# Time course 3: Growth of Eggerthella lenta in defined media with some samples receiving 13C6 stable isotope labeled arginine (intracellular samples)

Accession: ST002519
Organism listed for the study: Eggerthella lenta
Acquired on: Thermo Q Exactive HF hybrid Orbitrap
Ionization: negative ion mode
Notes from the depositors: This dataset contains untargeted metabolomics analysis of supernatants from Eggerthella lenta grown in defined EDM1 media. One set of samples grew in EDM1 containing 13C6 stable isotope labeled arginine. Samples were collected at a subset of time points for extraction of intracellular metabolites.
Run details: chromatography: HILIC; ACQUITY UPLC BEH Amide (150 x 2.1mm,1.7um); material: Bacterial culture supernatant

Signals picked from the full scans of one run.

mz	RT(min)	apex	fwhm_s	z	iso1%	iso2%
140.986	1.03	2.1e5	2	-	-	-
290.854	1.03	1.9e5	2	-	-	-
228.905	1.03	1.7e5	1	-	-	-
257.857	1.03	1.5e5	1	-	-	-
150.916	1.03	1.5e5	1	-	-	-
102.933	1.03	1.4e5	1	-	-	-
398.328	1.03	1.4e5	1	-	-	-
182.919	1.03	1.3e5	1	-	-	-
150.935	1.03	1.3e5	1	-	-	-
196.922	1.03	1.2e5	2	-	-	-
163.929	1.03	1.1e5	2	-	-	-
171.932	1.03	1.1e5	4	-	-	-
125.873	1.03	1.0e5	4	-	-	-
193.927	1.03	9.7e4	1	-	-	-
136.895	1.03	8.4e4	1	-	-	-
172.958	1.03	7.6e4	2	-	-	-
127.870	1.03	7.6e4	1	-	-	-
323.873	1.03	7.2e4	1	-	-	-
114.056	1.03	7.2e4	3	-	-	-
223.902	1.03	6.8e4	2	-	-	-
104.929	1.03	6.8e4	2	-	-	-
116.924	1.03	6.8e4	2	-	-	-
175.925	1.03	6.8e4	4	-	-	-
121.905	1.03	6.3e4	1	-	-	-
184.915	1.03	6.0e4	1	-	-	-
355.850	1.03	5.9e4	2	-	-	-
63.993	1.03	5.5e4	1	-	-	-
130.936	1.03	5.5e4	1	-	-	-
161.903	1.03	4.9e4	2	-	-	-
144.894	1.03	4.6e4	2	-	-	-
84.939	1.03	4.5e4	2	-	-	-
379.866	1.03	4.2e4	2	-	-	-
493.819	1.03	4.0e4	3	-	-	-
198.922	1.03	3.8e4	2	-	-	-
141.002	1.03	3.4e4	14	-	-	-
261.851	1.03	3.2e4	1	-	-	-
344.865	1.03	2.8e4	2	-	-	-
195.906	1.03	2.7e4	2	-	-	-
205.923	1.03	2.0e4	3	-	-	-
217.866	1.04	2.2e5	5	-	-	-
252.916	1.04	2.2e5	2	-	-	-
241.899	1.04	2.2e5	2	-	-	-
224.909	1.04	1.8e5	2	-	-	-
164.072	1.04	1.7e5	4	-	-	-
227.895	1.04	1.6e5	4	-	-	-
414.323	1.04	1.6e5	2	-	-	-
242.888	1.04	1.5e5	2	-	-	-
240.911	1.04	1.3e5	4	-	-	-
202.929	1.04	1.3e5	4	-	-	-
321.872	1.04	9.2e4	2	-	-	-
390.871	1.04	9.0e4	4	-	-	-
188.941	1.04	8.8e4	6	-	-	-
207.931	1.04	8.7e4	6	-	-	-
307.856	1.04	8.4e4	3	-	-	-
123.902	1.04	8.3e4	3	-	-	-
230.967	1.04	8.2e4	5	-	-	-
249.922	1.04	7.0e4	5	-	-	-
459.203	1.04	6.3e4	2	-	-	-
320.864	1.04	6.2e4	3	-	-	-
157.931	1.04	6.1e4	4	-	-	-
335.862	1.04	5.4e4	2	-	-	-
244.885	1.04	5.3e4	2	-	-	-
360.881	1.04	4.9e4	2	-	-	-
351.868	1.04	4.6e4	4	-	-	-
246.864	1.04	3.8e4	4	-	-	-
353.849	1.04	3.7e4	2	-	-	-
274.859	1.04	3.7e4	2	-	-	-
158.939	1.04	3.4e4	6	-	-	-
250.920	1.04	2.1e4	18	-	-	-
233.930	1.05	1.8e5	7	-	-	-
348.859	1.05	1.5e5	4	-	-	-
349.868	1.05	1.4e5	5	-	-	-
138.020	1.05	1.2e5	2	-	-	-
431.313	1.05	1.1e5	2	-	-	-
147.939	1.05	8.9e4	4	-	-	-
186.934	1.05	7.3e4	5	-	-	-
174.956	1.05	5.9e4	4	-	-	-
185.947	1.05	5.2e4	7	-	-	-
108.936	1.05	5.1e4	6	-	-	-
204.932	1.05	4.9e4	5	-	-	-
87.925	1.05	3.9e4	5	-	-	-
219.863	1.05	3.8e4	9	-	-	-
271.921	1.05	3.5e4	8	-	-	-
186.888	1.05	2.2e4	9	-	-	-
315.893	1.05	1.6e4	3	-	-	-
309.172	1.06	7.1e4	5	-	-	-
251.165	1.06	7.0e4	2	-	-	-
188.952	1.06	5.5e4	2	-	-	-
117.056	1.06	4.7e4	11	-	-	-
101.024	1.06	3.9e4	13	-	-	-
109.029	1.07	1.2e5	5	-	-	-
162.982	1.07	5.1e4	5	-	-	-
128.072	1.07	4.3e4	11	-	-	-
177.903	1.07	3.4e4	9	-	-	-
118.030	1.07	2.7e4	22	-	-	-
215.074	1.07	2.6e4	8	-	-	-
298.943	1.07	2.1e4	29	-	-	-
168.989	1.07	1.6e4	4	-	-	-
191.855	1.07	1.4e4	3	-	-	-
187.861	1.08	1.4e5	4	-	-	-
293.176	1.08	6.6e4	5	-	-	-
160.936	1.08	2.2e4	17	-	-	-
101.061	1.09	4.3e4	3	-	-	-
132.900	1.09	1.6e4	4	-	-	-
430.318	1.11	9.4e4	3	-	-	-
149.024	1.11	5.6e4	2	-	-	-
227.072	1.11	5.2e4	3	-	-	-
118.992	1.11	3.7e4	5	-	-	-
326.037	1.11	2.7e4	5	-	-	-
136.040	1.11	2.3e4	10	-	-	-
191.001	1.11	1.9e4	59	-	-	-
143.952	1.11	1.9e4	71	-	-	-
72.993	1.11	1.5e4	4	-	-	-
265.148	1.12	1.9e5	3	-	-	-
212.911	1.12	1.9e5	3	-	-	-
89.024	1.12	1.8e5	12	-	-	-
311.169	1.12	1.5e5	3	-	-	-
155.874	1.12	1.5e5	2	-	-	-
102.932	1.12	1.3e5	3	-	-	-
200.859	1.12	1.2e5	3	-	-	-
96.970	1.12	1.1e5	4	-	-	-
118.924	1.12	1.0e5	7	-	-	-
339.200	1.12	9.9e4	3	-	-	-
115.944	1.12	9.2e4	4	-	-	-
285.909	1.12	7.9e4	7	-	-	-
100.953	1.12	7.2e4	5	-	-	-
212.937	1.12	6.9e4	3	-	-	-
115.040	1.12	6.9e4	12	-	-	-
100.916	1.12	6.2e4	4	-	-	-
144.956	1.12	6.0e4	3	-	-	-
183.934	1.12	5.4e4	3	-	-	-
244.849	1.12	5.0e4	3	-	-	-
66.010	1.12	4.7e4	2	-	-	-
498.785	1.12	4.0e4	3	-	-	-
212.134	1.12	3.9e4	5	-	-	-
309.857	1.12	3.4e4	3	-	-	-
186.002	1.12	3.3e4	4	-	-	-
96.009	1.12	3.2e4	15	-	-	-
85.947	1.12	2.5e4	6	-	-	-
270.943	1.12	2.3e4	6	-	-	-
178.051	1.12	2.1e4	12	-	-	-
150.002	1.12	2.1e4	6	-	-	-
353.863	1.12	2.0e4	7	-	-	-
260.916	1.12	1.9e4	12	-	-	-
122.025	1.12	1.8e4	22	-	-	-
135.971	1.12	1.7e4	6	-	-	-
210.060	1.13	1.3e5	7	-	-	-
100.961	1.13	8.6e4	2	-	-	-
333.839	1.13	6.0e4	2	-	-	-
75.009	1.13	5.6e4	8	-	-	-
129.039	1.13	5.2e4	7	-	-	-
278.828	1.13	4.4e4	2	-	-	-
190.978	1.13	4.1e4	4	-	-	-
223.909	1.13	2.8e4	7	-	-	-
80.975	1.13	2.4e4	11	-	-	-
112.004	1.13	2.2e4	10	-	-	-
146.025	1.13	1.7e4	6	-	-	-
280.825	1.13	1.7e4	2	-	-	-
197.963	1.13	1.6e4	6	-	-	-
161.046	1.13	1.6e4	8	-	-	-
265.851	1.14	2.0e5	5	-	-	-
130.051	1.14	1.8e5	10	1	11	-
207.837	1.14	1.7e5	5	-	-	-
205.840	1.14	1.6e5	5	-	-	-
142.051	1.14	1.6e5	71	-	-	-
156.013	1.14	1.5e5	10	-	-	-
98.025	1.14	1.4e5	11	-	-	-
102.020	1.14	1.4e5	8	-	-	-
267.848	1.14	1.3e5	5	-	-	-
87.009	1.14	1.2e5	21	-	-	-
192.067	1.14	1.1e5	7	-	-	-
263.890	1.14	7.3e4	5	-	-	-
153.869	1.14	6.8e4	6	-	-	-
134.047	1.14	6.2e4	30	-	-	-
99.009	1.14	5.1e4	9	-	-	-
209.834	1.14	4.4e4	6	-	-	-
129.019	1.14	4.3e4	7	-	-	-
131.944	1.14	4.0e4	5	-	-	-
155.866	1.14	4.0e4	6	-	-	-
184.007	1.14	3.3e4	13	-	-	-
165.019	1.14	3.3e4	2	-	-	-
114.020	1.14	3.2e4	13	-	-	-
119.054	1.14	3.0e4	9	-	-	-
133.067	1.14	2.7e4	20	-	-	-
192.900	1.14	2.7e4	9	-	-	-
73.030	1.14	2.6e4	9	-	-	-
146.046	1.14	2.5e4	8	-	-	-
233.155	1.14	2.4e4	16	-	-	-
127.015	1.14	2.2e4	7	-	-	-
128.950	1.14	2.2e4	2	-	-	-
269.845	1.14	2.0e4	9	-	-	-
165.929	1.14	2.0e4	9	-	-	-
210.867	1.14	1.7e4	7	-	-	-
78.986	1.14	1.4e4	6	-	-	-
335.891	1.14	1.4e4	4	-	-	-
259.816	1.15	2.2e5	5	-	-	-
219.846	1.15	1.5e5	5	-	-	-
226.909	1.15	1.5e5	6	-	-	-
151.040	1.15	1.2e5	4	-	-	-
221.842	1.15	1.1e5	5	-	-	-
261.893	1.15	1.0e5	5	-	-	-
282.841	1.15	1.0e5	10	-	-	-
218.876	1.15	9.2e4	6	-	-	-
224.827	1.15	8.0e4	6	-	-	-
222.830	1.15	7.7e4	7	-	-	-
284.838	1.15	7.0e4	8	-	-	-
199.805	1.15	6.7e4	5	-	-	-
194.856	1.15	6.7e4	5	-	-	-
169.834	1.15	6.2e4	7	-	-	-
221.875	1.15	5.6e4	10	-	-	-
167.837	1.15	5.3e4	5	-	-	-
196.853	1.15	5.2e4	6	-	-	-
90.988	1.15	5.1e4	11	-	-	-
297.869	1.15	5.0e4	7	-	-	-
299.866	1.15	5.0e4	7	-	-	-
256.822	1.15	4.5e4	5	-	-	-
253.827	1.15	3.7e4	7	-	-	-
325.862	1.15	3.5e4	7	-	-	-
261.813	1.15	3.2e4	4	-	-	-
368.858	1.15	3.2e4	13	-	-	-
226.824	1.15	2.9e4	5	-	-	-
292.870	1.15	2.8e4	11	-	-	-
198.851	1.15	2.0e4	7	-	-	-
145.070	1.15	1.9e4	15	-	-	-
161.850	1.15	1.9e4	4	-	-	-
181.838	1.15	1.8e4	4	-	-	-
223.840	1.15	1.6e4	4	-	-	-
244.897	1.16	3.2e4	6	-	-	-
220.873	1.16	2.6e4	6	-	-	-
214.145	1.17	1.6e5	4	1	14	-
197.808	1.17	1.4e5	5	-	-	-
195.811	1.17	1.1e5	5	-	-	-
228.905	1.17	5.7e4	6	-	-	-
317.831	1.17	5.7e4	8	-	-	-
228.070	1.17	5.0e4	24	-	-	-
258.819	1.17	3.9e4	5	-	-	-
223.873	1.17	3.7e4	7	-	-	-
271.835	1.17	3.0e4	4	-	-	-
212.086	1.17	3.0e4	7	-	-	-
269.838	1.17	2.6e4	4	-	-	-
217.878	1.17	2.3e4	7	-	-	-
190.859	1.17	2.2e4	7	-	-	-
249.849	1.17	2.2e4	6	-	-	-
292.896	1.17	1.9e4	5	-	-	-
158.046	1.17	1.7e4	4	-	-	-
357.881	1.17	1.6e4	6	-	-	-
165.909	1.17	1.5e4	5	-	-	-
74.025	1.17	1.5e4	12	-	-	-
118.051	1.19	1.9e5	24	-	-	-
240.902	1.19	1.0e5	7	-	-	-
156.067	1.19	6.4e4	38	-	-	-
247.892	1.19	5.3e4	6	-	-	-
141.031	1.19	4.4e4	18	-	-	-
192.932	1.19	3.4e4	11	-	-	-
110.976	1.19	3.1e4	10	-	-	-
88.004	1.19	3.0e4	40	-	-	-
231.994	1.19	2.5e4	4	-	-	-
110.025	1.19	2.3e4	11	-	-	-
133.051	1.19	2.1e4	5	-	-	-
301.863	1.19	2.1e4	6	-	-	-
124.891	1.19	2.0e4	4	-	-	-
356.829	1.19	1.9e4	6	-	-	-
246.895	1.19	1.7e4	4	-	-	-
218.854	1.19	1.4e4	3	-	-	-
265.912	1.19	1.4e4	6	-	-	-
195.906	1.20	1.3e5	8	-	-	-
239.904	1.20	9.9e4	7	-	-	-
315.833	1.20	7.9e4	8	-	-	-
122.894	1.20	6.6e4	6	-	-	-
212.020	1.20	5.0e4	10	-	-	-
123.009	1.20	4.6e4	20	-	-	-
180.919	1.20	2.8e4	8	-	-	-
216.854	1.20	2.3e4	7	-	-	-
403.832	1.20	2.2e4	4	-	-	-
262.002	1.20	2.1e4	11	-	-	-
213.917	1.20	2.0e4	6	-	-	-
185.093	1.20	1.8e4	10	-	-	-
274.859	1.20	1.8e4	6	-	-	-
183.898	1.20	1.7e4	7	-	-	-
171.078	1.20	1.7e4	4	-	-	-
237.886	1.20	1.6e4	5	-	-	-
102.957	1.20	1.6e4	13	-	-	-
224.909	1.21	2.2e5	8	-	-	-
168.887	1.21	2.1e5	7	-	-	-
191.855	1.21	1.4e5	7	-	-	-
163.929	1.21	1.3e5	6	-	-	-
212.885	1.21	1.3e5	8	-	-	-
141.868	1.21	1.3e5	8	-	-	-
170.884	1.21	7.0e4	7	-	-	-
162.940	1.21	6.1e4	7	-	-	-
190.881	1.21	5.9e4	6	-	-	-
104.035	1.21	4.7e4	70	-	-	-
321.872	1.21	4.4e4	7	-	-	-
353.850	1.21	3.6e4	5	-	-	-
138.907	1.21	3.1e4	9	-	-	-
242.899	1.21	2.9e4	6	-	-	-
379.866	1.21	2.3e4	7	-	-	-
245.903	1.21	2.0e4	6	-	-	-
323.873	1.21	1.8e4	13	-	-	-
213.074	1.21	1.7e4	6	-	-	-
188.895	1.21	1.7e4	6	-	-	-
60.475	1.21	1.4e4	6	-	-	-
180.900	1.22	2.1e5	7	-	-	-
174.088	1.22	1.6e5	44	-	-	-
197.890	1.22	1.6e5	9	-	-	-
185.866	1.22	8.4e4	7	-	-	-
186.898	1.22	6.4e4	8	-	-	-
123.902	1.22	6.4e4	8	-	-	-
190.976	1.22	6.2e4	12	-	-	-
386.841	1.22	6.0e4	6	-	-	-
182.897	1.22	5.9e4	8	-	-	-
174.956	1.22	5.6e4	10	-	-	-
355.898	1.22	4.2e4	3	-	-	-
205.923	1.22	3.8e4	6	-	-	-
190.937	1.22	3.2e4	5	-	-	-
143.939	1.22	3.0e4	14	-	-	-
276.018	1.22	2.7e4	6	-	-	-
295.887	1.22	2.4e4	3	-	-	-
203.104	1.22	2.3e4	19	-	-	-
125.900	1.22	2.0e4	11	-	-	-
130.958	1.22	1.9e4	14	-	-	-
347.872	1.22	1.8e4	42	-	-	-
239.017	1.22	1.6e4	6	-	-	-
174.864	1.22	1.6e4	7	-	-	-
222.914	1.22	1.5e4	5	-	-	-
321.979	1.23	2.1e5	3	-	-	-
293.176	1.23	1.2e5	5	1	21	-
136.910	1.23	1.1e5	7	-	-	-
263.973	1.23	9.1e4	8	-	-	-
253.944	1.23	8.9e4	3	-	-	-
129.976	1.23	6.0e4	7	-	-	-
199.887	1.23	5.8e4	8	-	-	-
191.928	1.23	5.8e4	11	-	-	-
116.951	1.23	3.6e4	6	-	-	-
190.939	1.23	3.2e4	11	-	-	-
92.920	1.23	3.1e4	8	-	-	-
356.172	1.23	2.8e4	7	-	-	-
206.922	1.23	2.2e4	6	-	-	-
190.051	1.23	2.2e4	8	-	-	-
62.985	1.23	2.2e4	8	-	-	-
274.890	1.23	2.1e4	5	-	-	-
65.014	1.23	1.9e4	27	-	-	-
251.060	1.23	1.8e4	5	-	-	-
122.976	1.23	1.8e4	5	-	-	-
145.950	1.23	1.7e4	8	-	-	-
155.897	1.23	1.5e4	6	-	-	-
240.911	1.24	1.8e5	6	-	-	-
91.055	1.24	1.8e5	4	-	-	-
143.865	1.24	9.8e4	8	-	-	-
190.979	1.24	5.1e4	8	-	-	-
153.900	1.24	3.8e4	12	-	-	-
294.831	1.24	2.0e4	11	-	-	-
164.072	1.25	1.6e5	11	1	9	-
187.134	1.25	1.4e5	2	-	-	-
165.023	1.25	9.5e4	7	-	-	-
173.104	1.25	5.7e4	9	-	-	-
232.000	1.25	3.4e4	6	-	-	-
211.098	1.25	2.8e4	3	-	-	-
218.963	1.25	2.6e4	6	-	-	-
200.129	1.25	2.4e4	5	-	-	-
94.981	1.25	2.4e4	8	-	-	-
161.057	1.25	2.1e4	3	-	-	-
177.913	1.25	1.6e4	27	-	-	-
228.970	1.27	1.7e5	92	-	-	-
319.986	1.27	1.6e5	4	-	-	-
258.018	1.27	1.6e5	2	-	-	-
84.951	1.27	1.0e5	6	-	-	-
172.868	1.27	6.1e4	5	-	-	-
126.881	1.27	4.7e4	27	-	-	-
138.860	1.27	3.9e4	9	-	-	-
63.993	1.27	3.6e4	8	-	-	-
112.040	1.27	2.7e4	16	-	-	-
354.032	1.27	2.0e4	13	-	-	-
403.948	1.27	2.0e4	4	-	-	-
192.890	1.27	1.8e4	17	-	-	-
213.964	1.28	2.0e5	4	-	-	-
243.160	1.28	1.6e5	2	-	-	-
292.955	1.28	1.4e5	2	-	-	-
302.984	1.28	1.1e5	2	-	-	-
394.909	1.28	9.2e4	2	-	-	-
233.936	1.28	6.8e4	55	-	-	-
203.937	1.28	6.0e4	13	-	-	-
396.906	1.28	4.9e4	2	-	-	-
213.880	1.28	3.6e4	6	-	-	-
189.889	1.28	2.1e4	12	-	-	-
245.140	1.29	1.2e5	3	-	-	-
270.208	1.29	6.7e4	2	-	-	-
221.903	1.29	4.8e4	62	-	-	-
159.103	1.29	4.6e4	2	-	-	-
90.987	1.29	4.5e4	4	-	-	-
231.865	1.29	4.2e4	11	-	-	-
190.878	1.29	3.9e4	12	-	-	-
311.169	1.29	3.4e4	7	-	-	-
100.953	1.29	2.8e4	11	-	-	-
115.897	1.29	2.3e4	3	-	-	-
199.851	1.29	1.8e4	6	-	-	-
91.000	1.29	1.7e4	8	-	-	-
100.915	1.29	1.4e4	20	-	-	-
161.046	1.29	1.4e4	26	-	-	-
116.921	1.30	1.8e5	12	-	-	-
